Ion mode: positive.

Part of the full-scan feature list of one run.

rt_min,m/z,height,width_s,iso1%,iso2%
3.68,768.169,8.2e1,3,-,-
3.68,833.108,7.9e1,4,52,-
3.68,801.129,7.8e1,3,-,-
3.68,1232.227,7.7e1,2,-,-
3.68,579.160,6.8e1,3,-,-
3.68,844.158,6.8e1,3,-,-
3.68,867.088,6.6e1,3,-,-
3.68,869.090,6.1e1,4,-,-
3.68,849.107,5.6e1,3,-,-
3.68,129.053,5.5e1,4,-,-
3.68,571.075,5.2e1,2,-,-
3.68,866.090,4.9e1,3,-,-
3.68,742.927,4.8e1,3,-,-
3.68,796.617,4.7e1,3,80,-
3.69,794.131,1.7e2,3,-,-
3.69,197.047,1.4e2,4,-,-
3.69,287.050,9.6e1,3,-,-
3.69,868.088,6.0e1,3,-,-
3.69,419.575,4.7e1,3,-,-
3.71,186.965,1.4e2,8,-,-
3.72,491.991,1.7e2,4,-,-
3.72,509.978,4.1e1,4,-,-
3.73,493.985,1.1e2,3,-,-
3.73,507.984,5.9e1,4,-,-
3.74,479.983,1.5e2,3,-,-
3.74,423.113,7.5e1,3,-,-
3.74,521.192,4.4e1,4,-,-
3.75,481.982,7.6e1,4,-,-
3.75,182.062,5.4e1,3,-,-
3.75,157.005,1.0e2,2,-,-
3.75,114.959,5.9e1,8,-,-
3.75,177.052,4.9e1,36,-,-
3.75,133.974,4.4e1,30,-,-
3.79,178.986,5.1e1,8,-,-
3.80,184.983,1.7e2,30,-,-
3.81,469.150,1.9e2,2,38,-
3.81,308.105,1.7e2,3,-,-
3.81,456.141,1.7e2,4,26,-
3.81,264.534,5.1e1,2,-,-
3.81,484.138,5.0e1,3,-,-
3.81,742.207,4.3e1,2,-,-
3.82,112.014,4.8e1,10,-,-
3.82,371.046,4.3e1,3,-,-
3.83,328.025,1.2e2,2,-,-
3.83,233.079,9.6e1,4,-,-
3.83,114.955,4.6e1,9,-,-
3.86,382.094,1.3e2,4,-,-
3.86,383.109,7.4e1,2,-,-
3.86,697.051,5.4e1,4,-,-
3.86,538.983,1.5e2,4,-,-
3.86,161.077,1.4e2,4,-,-
3.86,177.072,1.3e2,2,-,-
3.86,431.106,1.2e2,4,21,-
3.86,269.054,8.9e1,3,-,-
3.86,452.027,8.8e1,3,-,-
3.86,219.056,8.0e1,4,-,-
3.86,381.105,7.9e1,3,-,-
3.86,455.036,6.6e1,2,-,-
3.86,403.108,4.1e1,8,-,-
3.87,415.110,8.1e1,4,-,-
3.87,185.067,4.6e1,2,-,-
3.87,186.076,4.1e1,4,-,-
3.88,540.981,4.5e1,5,-,-
3.90,207.060,1.1e2,4,-,-
3.91,741.212,1.1e2,3,39,-
3.91,207.062,1.1e2,6,-,-
3.92,291.169,1.8e2,3,-,-
3.92,449.097,4.6e1,3,-,-
3.93,341.137,4.3e1,2,-,-
3.95,440.107,9.8e1,3,-,-
3.95,489.118,9.2e1,3,-,-
3.95,176.966,7.7e1,4,-,-
3.95,236.984,6.8e1,3,-,-
3.96,130.965,5.2e1,8,-,-
3.96,189.126,4.7e1,3,-,-
3.97,843.323,7.4e1,3,60,-
3.97,140.992,8.8e1,20,-,-
3.99,140.951,9.9e1,47,-,-
4.00,158.960,1.5e2,61,-,-
4.01,154.965,8.1e1,83,-,-
4.01,114.960,5.2e1,7,-,-
4.01,297.081,4.6e1,10,-,-
4.03,182.961,6.3e1,67,-,-
4.03,147.932,6.8e1,6,-,-
4.05,757.211,1.4e2,5,41,-
4.05,510.167,4.4e1,3,-,-
4.07,177.052,5.5e1,13,-,-
4.09,383.078,1.3e2,3,-,-
4.09,169.038,1.0e2,3,-,-
4.09,170.037,4.7e1,3,-,-
4.10,303.135,1.8e2,3,-,-
4.10,337.073,1.6e2,2,-,-
4.10,556.162,1.2e2,2,-,-
4.10,319.111,9.0e1,3,-,-
4.10,354.110,8.5e1,4,-,-
4.10,200.088,6.8e1,3,-,-
4.10,376.071,5.6e1,3,-,-
4.10,229.044,4.8e1,3,-,-
4.10,130.968,4.6e1,8,-,-
4.12,471.092,5.5e1,3,-,-
4.12,666.135,5.0e1,3,-,-
4.13,378.019,6.4e1,4,-,-
4.14,382.015,1.6e2,4,-,-
4.14,325.048,1.6e2,3,-,-
4.14,707.037,1.5e2,2,-,-
4.14,382.996,1.2e2,3,-,-
4.14,340.989,1.1e2,3,-,-
4.14,422.003,9.4e1,3,-,-
4.14,420.999,9.2e1,4,-,-
4.14,349.044,8.9e1,2,-,-
4.14,161.022,8.0e1,3,-,-
4.14,706.035,7.8e1,2,-,-
4.14,384.008,4.8e1,3,-,-
4.14,326.058,1.7e2,3,-,-
4.14,164.018,1.0e2,3,-,-
4.14,105.037,4.7e1,4,-,-
4.15,186.951,4.3e1,5,-,-
4.19,235.962,8.8e1,2,-,-
4.19,236.278,5.2e1,4,-,-
4.19,237.182,1.7e2,4,-,-
4.19,651.082,6.6e1,4,-,-
4.19,383.992,4.8e1,3,-,-
4.19,687.056,4.3e1,3,-,-
4.20,1246.233,1.8e2,3,-,-
4.20,697.085,1.5e2,4,-,-
4.20,617.142,1.4e2,4,36,-
4.20,648.071,1.3e2,4,43,-
4.20,489.026,1.2e2,4,25,58
4.20,1083.175,6.9e1,2,-,-
4.20,513.067,6.3e1,5,-,-
4.20,980.141,5.8e1,3,-,-
4.21,381.043,1.8e2,4,-,-
4.21,231.045,1.4e2,3,-,-
4.21,127.036,1.4e2,3,-,-
4.21,811.148,9.8e1,3,-,-
4.21,487.090,9.8e1,3,41,-
4.21,377.043,9.1e1,3,-,-
4.21,707.110,8.8e1,3,-,-
4.21,413.071,7.9e1,4,-,-
4.21,971.201,7.5e1,3,-,-
4.21,417.061,6.7e1,3,-,-
4.21,624.608,6.5e1,3,90,-
4.21,190.026,5.4e1,4,-,-
4.21,1054.167,5.4e1,3,-,-
4.21,627.106,4.9e1,3,-,-
4.21,782.135,4.7e1,3,-,-
4.22,345.110,1.6e2,3,-,-
4.22,340.153,1.5e2,3,-,-
4.22,418.048,1.0e2,4,-,-
4.22,376.038,6.7e1,4,-,-
4.22,304.974,6.6e1,3,-,-
4.22,210.537,5.8e1,3,-,-
4.22,483.057,5.6e1,3,-,-
4.22,145.047,4.4e1,5,-,-
4.25,449.100,1.5e2,2,-,-
4.25,177.050,5.3e1,5,-,-
4.26,147.930,5.7e1,9,-,-
4.27,140.989,1.0e2,8,-,-
4.27,251.086,7.0e1,2,-,-
4.28,443.290,1.8e2,2,-,-
4.28,344.146,4.7e1,2,-,-
4.29,140.994,9.4e1,6,-,-
4.30,112.014,6.8e1,16,-,-
4.31,207.138,9.3e1,3,-,-
4.31,409.184,6.1e1,2,-,-
4.32,741.215,1.2e2,4,48,12
4.32,489.117,8.0e1,5,-,-
4.32,189.124,7.4e1,3,-,-
4.32,147.935,6.5e1,8,-,-
4.32,142.989,4.8e1,14,-,-
4.32,491.113,4.4e1,3,-,-
4.33,178.988,5.3e1,22,-,-
4.33,565.141,4.7e1,5,-,-
4.33,114.959,4.4e1,4,-,-
4.35,137.963,6.7e1,36,-,-
4.36,139.986,7.2e1,22,-,-
4.39,514.211,5.3e1,3,-,-
4.41,365.110,1.9e2,3,-,-
4.41,233.088,1.3e2,4,-,-
4.41,223.102,1.2e2,4,-,-
4.41,382.609,6.6e1,2,-,-
4.41,547.145,6.5e1,4,-,-
4.41,381.834,4.4e1,5,-,-
4.41,178.082,4.2e1,3,-,-
4.43,382.836,4.7e1,4,-,-
4.44,141.958,1.2e2,22,-,-
4.44,130.965,4.3e1,15,-,-
4.46,160.072,6.3e1,4,-,-
4.48,489.124,9.5e1,3,-,-
4.48,741.209,7.5e1,4,-,-
4.48,114.959,5.2e1,24,-,-
4.49,225.145,1.5e2,3,-,-
4.49,741.221,6.2e1,5,-,-
4.49,440.111,5.7e1,3,-,-
4.49,165.125,5.2e1,3,-,-
4.50,189.126,7.9e1,4,-,-
4.50,147.116,4.3e1,3,-,-
4.51,181.120,4.4e1,5,-,-
4.52,182.962,5.3e1,4,-,-
4.54,1064.182,1.6e2,3,75,36
4.54,632.077,1.5e2,5,-,-
4.54,342.206,1.4e2,4,-,-
4.54,923.138,1.3e2,3,-,-
4.54,163.130,1.3e2,3,-,-
4.54,707.040,8.7e1,5,37,-
4.54,583.185,8.3e1,4,-,-
4.54,705.048,7.9e1,4,-,-
4.54,534.046,7.2e1,4,-,-
4.54,706.047,6.0e1,3,-,-
4.54,715.109,5.8e1,4,-,-
4.54,704.048,5.7e1,4,-,-
4.54,813.201,5.4e1,4,-,-
4.55,601.145,1.8e2,4,31,-
4.55,1211.236,1.7e2,3,64,-
4.55,918.119,1.6e2,3,64,-
4.55,433.606,1.5e2,2,-,-
4.55,683.083,1.3e2,4,37,25
4.55,1210.235,1.3e2,3,-,-
4.55,1179.306,1.3e2,3,59,31
4.55,617.115,8.8e1,3,-,-
4.55,646.090,6.2e1,3,57,-
4.55,356.221,6.0e1,3,-,-
4.55,1206.231,5.7e1,3,-,-
4.55,548.061,5.6e1,4,-,-
4.55,925.149,4.9e1,3,56,-
4.55,1213.730,4.8e1,2,-,-
4.56,635.085,8.5e1,4,-,-
4.56,692.105,4.1e1,4,-,-
4.57,529.054,6.0e1,4,-,-
4.57,680.096,5.3e1,4,-,-
4.57,595.170,4.1e1,3,-,-
4.58,141.957,9.9e1,15,-,-
4.60,186.966,1.0e2,6,-,-
4.60,520.187,7.8e1,3,-,-
4.61,112.014,6.7e1,7,-,-
4.62,609.173,8.5e1,3,-,-
4.62,154.966,7.1e1,4,-,-
4.63,219.097,9.4e1,3,-,-
4.64,593.068,4.6e1,4,-,-
4.65,603.196,5.5e1,5,-,-
4.65,182.959,5.0e1,7,-,-
4.66,130.965,4.1e1,19,-,-
4.67,101.506,7.4e1,57,-,-
4.67,140.994,7.2e1,19,-,-
4.67,322.984,4.1e1,3,-,-
4.68,186.979,6.3e1,4,-,-
4.68,130.064,4.1e1,3,-,-
4.69,306.089,4.6e1,3,-,-
4.70,125.964,5.7e1,23,-,-
4.71,186.951,5.3e1,3,-,-
4.72,305.969,7.4e1,3,-,-
4.74,140.950,9.4e1,35,-,-
4.74,471.119,8.9e1,3,-,-
4.74,325.099,7.9e1,7,-,-
4.74,563.062,1.4e2,4,36,40
4.74,369.185,1.2e2,3,-,-
4.74,373.122,1.0e2,4,-,-
4.74,489.132,9.7e1,5,-,-
4.74,207.136,8.8e1,3,-,-
4.74,177.052,7.7e1,26,16,-
4.74,325.104,7.4e1,7,-,-
4.74,189.123,6.0e1,3,-,-
4.74,404.218,5.5e1,4,-,-
4.75,409.174,1.5e2,4,-,-
4.78,182.962,5.3e1,10,-,-
4.79,405.059,6.6e1,3,-,-
4.79,322.989,4.9e1,4,-,-
4.79,178.987,4.8e1,7,-,-
4.81,905.132,1.7e2,3,-,-
4.81,745.129,8.8e1,3,-,-
4.81,759.143,8.3e1,2,-,-
4.81,529.121,6.9e1,2,-,-
4.81,411.997,5.9e1,6,-,-
4.81,229.971,4.4e1,3,-,-
4.82,431.110,1.7e2,4,-,-
4.82,1145.194,1.4e2,3,61,66
4.82,426.155,1.0e2,5,-,-
4.82,415.010,6.6e1,4,-,-
4.82,467.043,6.6e1,2,-,-
4.83,603.053,1.8e2,4,32,48
4.83,547.135,1.7e2,3,-,-
4.83,621.064,1.7e2,4,34,48
4.83,633.098,1.7e2,3,33,-
4.83,465.046,1.5e2,4,-,-
4.83,789.112,1.4e2,4,56,-
4.83,742.076,1.4e2,5,-,-
4.83,719.106,1.3e2,4,40,-
4.83,776.078,1.3e2,4,51,-
4.83,601.047,1.2e2,4,-,-
4.83,545.116,1.1e2,5,-,-
4.83,808.095,1.1e2,2,-,-
4.83,715.015,1.1e2,4,-,-
4.83,1473.151,1.1e2,3,81,89
4.83,664.115,1.1e2,3,-,-
4.83,619.066,9.9e1,4,-,-
4.83,176.040,9.3e1,5,-,-
4.83,700.128,9.3e1,3,53,-
4.83,447.081,8.3e1,4,-,-
4.83,393.057,8.0e1,3,-,-
4.83,987.190,7.9e1,3,-,-
4.83,777.092,7.7e1,4,-,-
4.83,602.062,5.7e1,5,-,-
4.83,223.061,5.6e1,7,-,-
4.83,1143.189,5.5e1,4,-,-
4.83,812.123,5.4e1,4,-,-
4.83,1060.153,5.2e1,2,-,-
4.83,1043.178,5.0e1,4,-,-
4.83,351.010,4.3e1,7,-,-
4.84,527.092,1.8e2,3,-,-
4.84,547.127,1.8e2,5,-,-
4.84,517.125,1.7e2,3,-,-
4.84,771.087,1.6e2,6,61,-
4.84,698.176,1.6e2,3,-,-
4.84,357.072,1.5e2,4,-,-
4.84,208.286,1.4e2,3,-,-
4.84,1061.124,1.2e2,5,62,61
4.84,545.120,1.0e2,3,-,-
4.84,687.153,9.7e1,4,44,-
4.84,1201.076,8.5e1,4,-,-
4.84,327.067,8.0e1,7,-,-
4.84,503.111,7.6e1,3,-,-
4.84,347.087,7.5e1,3,-,-
4.84,391.056,7.4e1,3,-,-
4.84,149.931,7.2e1,59,-,-
4.84,701.126,6.9e1,3,60,-
4.84,147.041,6.8e1,4,-,-
4.84,1203.061,6.3e1,4,97,-
4.84,1088.151,6.0e1,3,-,-
4.84,369.009,5.4e1,4,-,-
4.84,382.102,5.1e1,3,-,-
4.84,1414.219,4.8e1,2,-,-
4.84,755.070,4.8e1,3,-,-
4.84,1084.175,4.7e1,4,-,-
4.84,194.053,4.3e1,3,-,-
4.85,392.038,1.1e2,6,-,-
4.85,531.104,9.6e1,3,-,-
4.85,815.144,8.7e1,3,41,-
4.85,721.056,8.3e1,4,-,-
4.85,717.023,7.0e1,4,-,-
4.85,1050.176,6.1e1,2,51,-
4.85,709.109,4.3e1,5,-,-
4.85,996.000,4.2e1,5,-,-
4.85,766.100,1.1e2,6,-,-
4.85,315.126,8.9e1,3,-,-
4.85,327.062,7.9e1,8,-,-
4.85,441.022,5.9e1,4,-,-
4.86,398.020,1.1e2,6,-,-
4.86,439.031,1.1e2,5,-,-
4.86,477.026,8.4e1,7,42,-
4.87,763.152,1.7e2,3,40,44
4.87,389.135,1.0e2,2,-,-
4.87,761.147,5.1e1,8,-,-
4.88,251.180,4.6e1,3,-,-
4.90,373.074,9.5e1,3,-,-
4.90,187.978,4.1e1,8,-,-
4.90,704.139,1.8e2,3,-,-
4.90,733.083,1.8e2,5,-,-
4.90,862.951,1.3e2,4,79,-
4.90,323.063,1.3e2,3,-,-
4.90,705.122,1.3e2,4,-,-
4.90,1130.072,9.3e1,4,-,-
4.90,773.060,9.1e1,3,-,-
4.90,462.958,6.6e1,3,-,-
4.90,795.003,6.2e1,3,-,-
4.90,524.015,6.0e1,4,-,-
4.90,871.303,6.0e1,4,-,-
4.90,619.269,4.7e1,4,-,-
4.91,860.982,1.8e2,3,-,-
4.91,748.086,1.7e2,5,66,33
4.91,862.962,1.7e2,4,61,86
4.91,861.971,1.7e2,3,-,-
4.91,769.068,1.6e2,5,50,-
4.91,1133.071,1.5e2,3,59,75
4.91,866.953,9.4e1,5,-,-
4.91,1132.076,9.0e1,3,-,-
4.91,547.129,9.0e1,3,-,-
4.91,305.024,8.8e1,4,-,-
4.91,931.166,8.8e1,3,-,-
4.91,858.959,8.0e1,4,-,-
4.91,466.959,7.3e1,3,-,-
4.91,372.117,7.1e1,3,-,-
4.91,465.961,6.4e1,4,-,-
4.91,808.052,5.8e1,5,-,-
4.91,933.159,5.8e1,4,-,-
4.91,357.067,5.4e1,3,-,-
4.91,343.109,5.4e1,4,-,-
4.91,486.964,5.4e1,4,-,-
4.91,467.966,5.3e1,4,-,-
4.91,619.261,5.2e1,3,-,-
4.91,389.999,5.0e1,5,-,-
4.91,534.018,4.9e1,3,-,-
4.91,393.071,4.7e1,2,-,-
4.91,717.110,4.4e1,3,-,-
4.91,1202.037,4.3e1,4,-,-
4.91,535.008,4.2e1,3,-,-
4.91,868.959,4.2e1,2,-,-
4.92,400.993,1.4e2,5,-,-
4.92,233.965,1.0e2,5,-,-
4.92,791.001,7.6e1,3,-,-
4.92,297.073,4.2e1,7,-,-
